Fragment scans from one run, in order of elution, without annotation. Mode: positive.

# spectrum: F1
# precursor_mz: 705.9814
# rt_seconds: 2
m/e;norm. int.
644.011;100
705.974;39
602.021;23
645.030;5

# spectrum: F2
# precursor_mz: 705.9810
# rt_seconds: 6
m/e;norm. int.
644.010;100
705.980;41
645.012;25
602.020;23
582.011;5
84.959;5

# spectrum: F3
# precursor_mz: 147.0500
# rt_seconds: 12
m/e;norm. int.
84.960;100
68.982;33
86.994;22
84.080;16
105.001;11
117.040;10
102.971;8
69.982;7
135.049;5
119.037;4
88.951;4
88.989;4
96.990;4
87.994;3
100.028;3
134.943;3

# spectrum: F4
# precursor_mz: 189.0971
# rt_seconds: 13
m/e;norm. int.
84.959;100
86.993;31
105.004;19
68.982;18
84.081;14
102.970;8
117.039;6
88.953;5
99.030;5
123.014;5
127.024;4
107.001;4
70.979;4
87.994;3

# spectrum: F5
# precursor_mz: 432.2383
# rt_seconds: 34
m/e;norm. int.
319.155;100
224.082;44
206.071;34
337.167;30
301.144;28
170.050;20
320.156;19
188.061;18
207.052;11
137.047;8
171.032;8
301.113;7
188.021;7
182.081;7
302.132;6
165.056;6
189.044;5
225.084;5

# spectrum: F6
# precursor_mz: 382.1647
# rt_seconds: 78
m/e;norm. int.
202.039;100
184.028;98
220.049;24
283.097;24
156.034;13
84.959;8
174.043;7
203.042;6
301.106;4
185.033;4
204.043;3
138.025;3

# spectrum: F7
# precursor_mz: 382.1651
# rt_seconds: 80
m/e;norm. int.
184.028;100
202.039;86
220.049;28
283.096;19
156.034;10
301.108;8
174.042;6
203.042;5
185.032;5
138.023;4
186.027;4
255.101;3
84.961;3

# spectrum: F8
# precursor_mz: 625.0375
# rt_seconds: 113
m/e;norm. int.
622.029;100
623.032;18
540.007;12
477.990;4
558.016;3

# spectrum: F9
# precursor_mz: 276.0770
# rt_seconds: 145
m/e;norm. int.
145.018;100
127.007;96
163.028;81
181.037;31
146.019;14
192.017;8
132.102;7
258.066;7
114.039;6
158.928;6
128.002;6
167.051;6
181.133;6
160.989;5

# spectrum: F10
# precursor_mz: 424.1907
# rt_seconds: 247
m/e;norm. int.
180.102;100
329.212;14
181.105;14
303.170;13
124.076;10
138.090;5
175.111;3

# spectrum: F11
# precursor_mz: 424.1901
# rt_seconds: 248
m/e;norm. int.
180.102;100
181.106;14
124.076;13
303.169;11
329.212;4

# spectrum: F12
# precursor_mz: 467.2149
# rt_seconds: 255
m/e;norm. int.
467.212;100
86.097;16
120.080;16
281.128;13
150.056;10
156.070;10
225.125;9
126.021;9
130.065;7
180.105;7
110.073;6
301.149;6
318.178;6
149.095;5
130.052;5
344.187;5
184.056;5
205.163;5

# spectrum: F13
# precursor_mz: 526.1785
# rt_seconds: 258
m/e;norm. int.
503.162;100
485.152;56
504.165;27
486.154;14
387.185;11
405.199;10
505.161;9
487.153;6
369.174;5
423.206;5
521.171;5
467.141;3

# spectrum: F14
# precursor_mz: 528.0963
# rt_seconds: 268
m/e;norm. int.
277.047;100
148.004;28
278.051;13
470.182;12
248.096;11
345.168;9
273.125;8
274.033;7
255.065;6
368.150;6
266.108;6
283.044;6
260.163;6
471.181;5
485.154;5
335.241;5
230.084;5
295.058;4

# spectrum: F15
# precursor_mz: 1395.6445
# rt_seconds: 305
m/e;norm. int.
169.049;100
289.092;54
229.071;43
421.344;39
439.359;33
457.371;24
109.028;16
321.081;16
127.041;13
440.364;13
421.134;12
458.368;10
163.061;9
290.092;9
597.374;7
145.049;7
177.040;7
170.054;7

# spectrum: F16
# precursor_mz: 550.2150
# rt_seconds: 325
m/e;norm. int.
527.198;100
447.240;84
509.188;47
411.219;33
429.230;29
528.198;29
448.242;19
545.211;18
510.193;14
430.232;13
529.202;10
412.221;9
546.215;8
493.187;5
449.242;4
491.174;3

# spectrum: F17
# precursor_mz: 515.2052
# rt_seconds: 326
m/e;norm. int.
395.255;100
142.938;59
396.262;24
397.265;8
435.250;7
515.200;6
462.266;4
417.230;3
411.211;3
81.070;3

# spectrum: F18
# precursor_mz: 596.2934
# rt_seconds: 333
m/e;norm. int.
596.291;100
594.274;10
578.279;7
579.287;4
538.253;3
299.134;3
560.277;3
544.296;2
580.296;2

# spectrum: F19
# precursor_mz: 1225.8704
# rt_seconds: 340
m/e;norm. int.
373.274;100
355.264;63
374.278;26
817.582;24
356.267;16
818.585;12
799.571;7
391.286;6
375.282;4
800.574;4
819.591;3

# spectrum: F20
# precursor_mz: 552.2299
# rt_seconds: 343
m/e;norm. int.
413.238;100
511.202;92
529.214;73
395.227;70
493.193;70
431.249;31
512.210;27
530.216;24
414.239;22
494.194;21
396.228;20
547.225;15
432.253;11
357.278;8
531.214;8
449.257;8
495.196;6
513.208;6

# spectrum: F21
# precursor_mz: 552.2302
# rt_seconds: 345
m/e;norm. int.
529.214;100
413.237;98
511.203;94
493.194;81
395.225;77
494.196;34
414.239;30
431.250;30
530.217;25
396.230;25
512.204;22
547.219;20
432.254;14
513.208;12
531.216;11
495.197;11
449.253;9
357.281;9

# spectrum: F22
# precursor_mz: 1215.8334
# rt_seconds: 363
m/e;norm. int.
823.541;100
824.543;54
825.547;17
821.524;16
822.526;10
826.551;3

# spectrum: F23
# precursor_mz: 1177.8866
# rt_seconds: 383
m/e;norm. int.
357.280;100
358.283;41
375.290;29
785.593;24
786.596;13
339.269;10
376.293;8
359.286;5
767.582;5
787.600;4
393.300;3

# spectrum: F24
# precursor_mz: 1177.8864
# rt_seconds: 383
m/e;norm. int.
357.280;100
358.283;50
375.290;31
785.593;24
786.596;13
339.269;12
376.293;9
359.286;6
767.582;5
393.300;4
787.600;4
340.272;3

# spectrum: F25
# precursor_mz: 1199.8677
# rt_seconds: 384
m/e;norm. int.
415.283;100
416.286;25
807.575;17
433.293;13
808.579;9
417.290;4
413.267;4

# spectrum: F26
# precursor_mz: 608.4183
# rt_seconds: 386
m/e;norm. int.
357.279;100
431.248;34
449.259;32
358.283;30
447.242;22
429.231;15
467.268;11
450.262;9
432.251;8
413.238;7
215.180;6
339.267;5
465.252;5
448.246;5
430.234;5
221.154;5
247.170;5
402.257;4

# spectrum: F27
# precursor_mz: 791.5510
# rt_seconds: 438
m/e;norm. int.
451.277;100
433.264;70
415.255;60
791.553;55
452.273;33
434.267;25
416.253;13
397.240;11
242.765;5

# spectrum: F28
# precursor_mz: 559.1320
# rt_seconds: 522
m/e;norm. int.
559.130;100
357.074;7
301.059;7
299.061;5
225.061;4
286.016;4
224.064;3
287.006;3
281.054;3
356.071;3
223.060;3
209.031;3
266.999;2
226.046;2
283.052;2
358.064;2

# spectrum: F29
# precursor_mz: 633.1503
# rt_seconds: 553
m/e;norm. int.
633.149;100
357.068;13
223.064;10
356.067;7
355.069;5
301.060;5
358.071;5
373.099;4
286.008;3
300.063;3
224.063;3
287.007;3
299.055;3
371.103;3
73.046;2
184.885;2
225.062;2

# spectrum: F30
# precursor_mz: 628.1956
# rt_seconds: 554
m/e;norm. int.
355.070;100
223.063;70
299.062;53
356.072;35
285.010;33
371.104;28
357.069;26
225.041;23
267.003;21
341.020;20
281.052;18
224.066;16
359.031;14
73.047;11
207.031;11
300.061;11
167.056;11
149.044;9

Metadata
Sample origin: Acinonyx jubatus
Mass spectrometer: maXis
Treatment: diet change to new meat diet
Health: healthy
Material: feces
Method: C18 positive ESI maXis
Title: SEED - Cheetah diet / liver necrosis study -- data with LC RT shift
